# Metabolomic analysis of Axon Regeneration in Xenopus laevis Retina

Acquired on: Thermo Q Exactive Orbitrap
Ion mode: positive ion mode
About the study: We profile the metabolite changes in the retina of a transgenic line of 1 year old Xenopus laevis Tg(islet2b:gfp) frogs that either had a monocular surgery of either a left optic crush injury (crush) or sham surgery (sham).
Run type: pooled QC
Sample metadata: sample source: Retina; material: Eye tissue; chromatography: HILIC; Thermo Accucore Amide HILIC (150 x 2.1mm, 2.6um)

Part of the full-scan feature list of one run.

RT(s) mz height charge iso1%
261 168.126 3.0e5 - -
261 246.169 3.0e5 - -
261 139.086 2.7e5 - -
261 160.096 2.3e5 - -
261 169.133 2.0e5 - -
261 441.331 1.9e5 - -
261 212.137 1.9e5 - -
261 225.071 1.7e5 - -
261 236.129 1.6e5 - -
261 254.140 1.5e5 - -
261 477.307 1.5e5 - -
261 109.076 1.5e5 - -
261 212.985 1.3e5 - -
261 384.771 1.3e5 2 49
261 165.050 1.3e5 - -
261 171.112 1.2e5 - -
261 585.373 9.8e4 - -
262 83.069 1.2e5 - -
262 100.076 9.6e4 - -
263 181.028 3.0e5 - -
263 222.054 2.6e5 - -
263 243.182 1.8e5 - -
265 208.117 4.2e5 1 12
265 157.097 2.9e5 - -
265 206.102 1.8e5 - -
266 168.113 4.6e5 - -
266 244.092 2.3e5 - -
266 402.232 1.3e5 - -
267 97.076 9.7e5 - -
267 79.990 7.8e5 - -
267 90.092 7.2e5 - -
267 115.087 2.7e5 - -
267 324.150 2.1e5 - -
267 278.066 2.1e5 - -
267 75.094 1.3e5 - -
267 446.258 1.1e5 - -
267 140.094 1.0e5 - -
267 170.123 9.7e4 - -
267 768.534 9.6e4 - -
269 238.128 1.2e5 - -
270 84.081 2.4e5 - -
271 81.046 1.1e5 - -
272 314.180 1.0e5 - -
272 326.073 9.9e4 - -
274 114.128 2.6e5 - -
274 85.076 2.2e5 - -
274 260.043 1.4e5 - -
274 168.123 1.4e5 - -
274 210.169 1.2e5 - -
275 205.097 8.8e5 - -
275 196.003 8.2e5 - -
275 241.049 7.7e5 1 9
275 116.107 5.5e5 - -
275 240.180 3.4e5 1 13
275 302.195 3.0e5 1 20
275 196.144 2.5e5 - -
275 352.181 2.4e5 1 27
275 284.098 2.4e5 - -
275 120.056 2.4e5 - -
275 120.081 2.4e5 - -
275 278.066 2.4e5 2 48
275 207.112 2.0e5 - -
275 208.144 2.0e5 - -
275 237.030 1.9e5 - -
275 148.113 1.7e5 - -
275 200.022 1.5e5 - -
275 199.001 1.5e5 - -
275 278.232 1.3e5 - -
275 358.206 1.3e5 - -
275 148.133 1.1e5 - -
275 284.206 1.0e5 - -
279 122.096 3.8e5 1 7
279 192.122 1.1e5 - -
281 105.104 9.2e5 1 10
281 83.056 1.5e5 - -
282 79.990 6.8e5 - -
282 104.114 1.6e5 - -
282 104.122 1.3e5 - -
283 212.149 4.2e5 - -
283 104.135 2.0e5 - -
283 110.096 1.2e5 - -
283 108.081 1.1e5 - -
284 104.126 1.1e5 - -
288 82.048 3.8e5 - -
289 84.058 4.5e5 1 8
290 179.148 5.5e5 - -
291 105.104 8.9e5 - -
291 134.117 5.7e5 - -
291 120.102 2.6e5 - -
291 329.315 2.3e5 1 19
291 296.242 1.9e5 - -
291 164.128 1.8e5 - -
291 300.325 1.6e5 - -
291 130.097 1.4e5 - -
291 152.118 1.1e5 - -
291 232.154 9.8e4 - -
292 79.990 9.6e5 - -
292 146.980 4.4e5 - -
292 173.128 3.0e5 - -
293 137.118 6.7e5 - -
293 203.995 1.2e5 - -
294 217.104 3.9e5 - -
294 273.166 3.9e5 1 14
294 196.205 3.0e5 - -
294 182.190 2.9e5 1 15
294 215.125 2.2e5 - -
294 278.066 1.5e5 2 31
294 121.974 1.5e5 - -
294 176.164 1.4e5 - -
294 182.128 1.2e5 - -
294 138.125 1.1e5 - -
294 322.221 1.0e5 - -
294 548.273 9.6e4 - -
295 81.988 1.1e5 - -
297 232.115 8.8e5 - -
298 144.982 9.8e5 - -
298 84.058 2.2e5 - -
299 265.111 4.6e5 1 12
299 121.016 3.2e5 - -
306 100.112 1.2e6 - -
306 323.224 1.1e6 1 5
306 568.338 1.0e6 1 36
306 75.100 9.9e5 - -
306 202.180 9.4e5 1 12
306 90.977 9.3e5 - -
306 97.040 8.0e5 - -
306 265.111 7.5e5 1 13
306 111.092 6.0e5 1 6
306 82.053 5.4e5 - -
306 106.951 4.2e5 - -
306 116.107 3.9e5 - -
306 522.354 3.8e5 1 28
306 97.076 3.8e5 - -
306 256.299 3.6e5 1 19
306 196.144 3.3e5 1 9
306 81.988 3.0e5 - -
306 332.330 3.0e5 1 27
306 526.292 3.0e5 1 30
306 96.922 2.9e5 - -
306 496.338 2.8e5 1 25
306 122.924 2.8e5 - -
306 114.128 2.7e5 - -
306 86.097 2.5e5 - -
306 304.299 2.4e5 1 24
306 120.102 2.3e5 - -
306 134.117 2.3e5 - -
306 80.948 2.2e5 - -
306 301.284 2.1e5 1 17
306 590.320 2.0e5 1 27
306 196.004 1.9e5 - -
306 251.185 1.9e5 - -
306 494.323 1.8e5 1 31
306 190.911 1.8e5 - -
306 289.140 1.6e5 - -
306 120.966 1.6e5 - -
306 88.113 1.5e5 - -
306 278.066 1.4e5 2 40
306 345.206 1.4e5 - -
306 544.337 1.4e5 1 28
306 130.097 1.3e5 - -
306 137.046 1.3e5 - -
306 82.049 1.2e5 - -
306 318.291 1.2e5 - -
306 157.097 1.2e5 - -
306 570.281 1.2e5 - -
306 82.945 1.1e5 - -
306 329.315 1.1e5 - -
306 337.145 1.0e5 - -
306 152.118 1.0e5 - -
306 300.325 1.0e5 - -
306 135.091 9.9e4 - -
306 112.896 9.8e4 - -
306 146.117 9.8e4 - -
306 243.099 9.7e4 - -
306 156.113 9.6e4 - -
306 606.294 9.6e4 - -
306 219.124 9.6e4 - -
306 85.076 9.4e4 - -
307 137.118 8.4e5 1 11
307 222.169 8.2e5 1 10
307 182.086 8.0e5 - -
307 158.964 7.9e5 - -
307 226.951 6.7e5 - -
307 215.125 6.6e5 1 7
307 279.093 6.3e5 1 18
307 273.166 6.2e5 1 13
307 172.979 5.9e5 - -
307 125.107 5.8e5 1 7
307 250.201 5.3e5 1 15
307 166.086 5.1e5 1 7
307 242.925 5.0e5 - -
307 217.104 4.9e5 1 8
307 174.938 4.9e5 - -
307 130.159 4.3e5 - -
307 150.058 4.2e5 - -
307 212.149 4.1e5 - -
307 255.156 4.1e5 - -
307 146.019 3.9e5 - -
307 196.206 3.8e5 1 11
307 182.190 3.8e5 1 13
307 233.078 3.5e5 - -
307 158.154 3.4e5 - -
307 240.966 3.3e5 - -
307 188.953 3.1e5 - -
307 121.974 2.9e5 - -
307 298.310 2.8e5 1 12
307 198.059 2.7e5 - -
307 122.096 2.7e5 - -
307 256.940 2.6e5 - -
307 144.102 2.6e5 - -
307 240.180 2.5e5 - -
307 232.896 2.5e5 - -
307 195.122 2.4e5 - -
307 271.130 2.4e5 - -
307 164.128 2.4e5 - -
307 208.117 2.2e5 - -
307 141.102 2.2e5 - -
307 308.242 2.2e5 1 14
307 216.922 2.1e5 - -
307 205.079 2.0e5 - -
307 182.081 1.9e5 - -
307 136.112 1.9e5 - -
307 268.211 1.9e5 - -
307 176.065 1.8e5 - -
307 233.174 1.8e5 - -
307 313.198 1.8e5 1 23
307 122.081 1.8e5 - -
307 133.076 1.7e5 - -
307 124.087 1.7e5 - -
307 223.112 1.7e5 - -
307 134.081 1.7e5 - -
307 258.899 1.6e5 - -
307 135.003 1.6e5 - -
307 176.164 1.5e5 - -
307 199.990 1.5e5 1 21
307 173.078 1.5e5 - -
307 241.049 1.5e5 - -
307 192.123 1.5e5 - -
307 248.870 1.2e5 - -
307 203.995 1.2e5 - -
307 168.123 1.2e5 - -
307 324.150 1.1e5 - -
307 308.954 1.1e5 - -
307 261.130 1.1e5 - -
307 231.099 1.1e5 - -
307 256.175 1.1e5 - -
307 193.133 1.1e5 - -
307 189.052 1.1e5 - -
307 147.977 1.1e5 - -
307 160.096 1.0e5 - -
307 143.118 1.0e5 - -
307 124.097 1.0e5 - -
307 324.927 1.0e5 - -
307 294.938 1.0e5 - -
307 278.232 1.0e5 3 56
307 199.001 1.0e5 - -
307 123.971 1.0e5 - -
307 204.927 9.7e4 - -
307 205.143 9.7e4 - -
307 246.912 9.6e4 - -
307 296.242 9.5e4 - -
307 310.912 9.5e4 - -
314 75.100 6.7e5 - -
314 86.097 1.4e5 - -
315 90.977 9.6e5 - -
315 166.107 9.5e5 - -
315 158.964 9.1e5 1 2
315 203.223 7.4e5 1 11
315 273.166 4.6e5 1 16
315 242.925 3.6e5 - -
315 202.180 3.5e5 - -
315 118.086 3.4e5 1 8
315 255.156 3.3e5 1 12
315 217.104 3.3e5 1 9
315 215.125 3.1e5 1 11
315 111.092 3.1e5 1 8
315 196.206 2.4e5 1 9
315 332.330 2.3e5 1 22
315 256.299 2.3e5 - -
315 121.974 2.1e5 - -
315 304.299 2.1e5 1 23
315 106.951 2.0e5 - -
315 313.198 1.9e5 - -
315 216.922 1.8e5 - -
315 97.076 1.7e5 - -
315 143.048 1.7e5 - -
315 298.310 1.6e5 - -
315 88.076 1.6e5 - -
315 169.985 1.5e5 - -
315 148.004 1.3e5 - -
315 188.953 1.1e5 - -
315 134.117 9.8e4 - -
316 132.003 1.2e6 1 3
316 226.951 9.7e5 1 3
316 144.982 5.5e5 - -
316 172.979 5.0e5 - -
316 199.990 2.1e5 - -
316 308.954 1.7e5 - -
316 294.938 1.5e5 - -
316 135.003 1.5e5 - -
317 106.046 6.3e5 - -
317 240.966 4.6e5 - -
317 121.016 3.9e5 - -
317 146.018 2.9e5 1 4
317 122.081 1.3e5 - -
317 214.006 1.3e5 - -
317 211.012 1.3e5 - -
317 223.112 1.1e5 - -
317 173.029 1.0e5 - -
317 126.022 9.4e4 - -
320 104.105 2.8e5 - -
322 132.003 8.2e5 - -
322 102.128 7.3e5 - -
322 158.964 6.1e5 - -
322 90.977 5.4e5 - -
322 172.979 3.9e5 1 2
322 118.123 2.8e5 - -
322 217.104 2.4e5 - -
322 116.071 1.8e5 - -
322 104.109 1.4e5 - -
322 376.941 1.1e5 1 9
328 158.964 1.3e5 - -
338 74.097 2.5e5 - -
344 74.097 1.0e5 - -
351 104.107 5.9e5 - -
351 105.042 3.7e5 - -
363 74.097 1.7e5 - -
366 79.990 1.3e5 - -
368 104.107 2.7e5 - -
371 284.330 3.1e5 1 21
371 79.990 2.1e5 1 3
371 102.092 1.2e5 1 7
371 86.097 1.0e5 - -
373 105.042 8.1e5 1 8
377 104.107 9.5e5 - -
388 104.107 4.7e5 - -
392 79.990 1.8e5 1 2
392 83.061 1.6e5 1 4
392 105.110 1.3e5 1 4
392 102.092 1.3e5 1 5
393 105.042 6.5e5 1 9
393 284.330 3.3e5 1 21
397 284.330 2.8e5 1 19
399 104.107 4.4e5 - -
413 284.330 4.7e5 1 20
413 102.091 1.8e5 1 5
413 113.107 1.6e5 1 6
413 86.097 1.1e5 - -
415 83.061 1.7e5 - -
415 79.990 1.6e5 - -
427 284.330 2.0e5 1 21
431 105.042 1.0e6 1 4
431 74.097 3.1e5 1 5
431 102.091 1.1e5 - -
431 79.990 1.0e5 - -
439 113.107 1.1e5 - -
441 284.330 3.6e5 1 19
442 102.091 1.1e5 - -
448 74.097 3.0e5 - -
448 79.990 1.1e5 1 2
449 105.042 8.4e5 - -
449 284.330 3.8e5 1 20
449 102.092 1.4e5 - -
449 113.107 1.4e5 - -
452 79.990 1.3e5 - -
454 105.042 6.2e5 1 9
467 113.107 9.7e4 - -
468 284.330 1.9e5 1 20
471 105.042 3.5e5 - -
471 74.097 1.2e5 - -
473 105.042 1.5e5 1 15
478 284.330 2.5e5 - -
478 102.091 2.2e5 1 5
478 113.107 1.7e5 1 7
478 83.061 1.6e5 1 5
478 79.990 1.5e5 1 3
478 105.110 1.2e5 1 4
480 104.107 4.4e5 1 4
485 104.107 6.4e5 - -
488 284.330 3.9e5 1 22
488 113.107 1.9e5 1 7
488 273.166 9.6e4 1 11
495 104.107 8.1e5 - -
501 284.330 1.5e5 1 19
502 105.042 7.6e5 1 4
502 74.097 2.8e5 1 5
502 102.092 1.5e5 1 5
503 105.042 6.8e5 1 4
508 105.042 1.0e5 - -
511 284.330 1.2e5 1 19
511 273.166 1.2e5 1 12
511 113.107 1.1e5 - -
516 113.107 1.2e5 - -
516 102.091 1.1e5 - -
519 74.097 2.7e5 1 4
520 104.107 8.1e5 1 5
520 113.107 1.0e5 1 6
527 74.097 4.0e5 1 4
527 102.091 2.0e5 1 5
527 79.990 1.3e5 - -
